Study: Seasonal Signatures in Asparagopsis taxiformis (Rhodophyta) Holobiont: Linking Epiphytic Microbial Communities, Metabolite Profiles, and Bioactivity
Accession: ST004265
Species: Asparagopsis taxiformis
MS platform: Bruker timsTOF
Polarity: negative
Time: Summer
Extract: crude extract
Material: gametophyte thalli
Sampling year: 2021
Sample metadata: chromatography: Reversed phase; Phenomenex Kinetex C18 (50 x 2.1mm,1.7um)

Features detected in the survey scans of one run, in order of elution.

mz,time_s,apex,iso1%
362.840,18,1.4e3,-
376.858,20,1.7e3,-
338.899,28,5.2e3,-
364.940,28,5.1e3,-
475.045,28,5.1e3,-
306.976,28,4.8e3,-
304.931,28,4.2e3,-
142.975,28,3.7e3,-
270.015,28,2.9e3,-
461.029,28,2.9e3,-
536.837,30,5.4e3,-
240.835,30,5.3e3,-
360.839,30,4.8e3,-
322.988,30,4.7e3,-
354.704,30,4.7e3,-
256.841,30,4.6e3,-
242.871,30,4.3e3,-
358.843,30,4.3e3,-
412.948,30,4.3e3,-
530.850,30,3.4e3,-
458.896,30,3.0e3,-
346.776,32,5.4e3,-
324.813,32,5.3e3,-
350.925,32,5.1e3,-
485.074,32,5.0e3,-
130.087,32,4.1e3,-
282.823,32,4.1e3,-
344.742,32,4.0e3,-
185.008,32,3.6e3,-
302.808,32,3.1e3,-
235.082,32,2.6e3,-
436.991,33,5.4e3,-
490.958,33,5.0e3,-
236.908,33,4.9e3,-
300.939,33,4.9e3,-
194.896,33,4.9e3,-
463.081,33,4.7e3,-
238.906,33,4.6e3,-
222.892,33,4.4e3,-
284.990,33,3.5e3,-
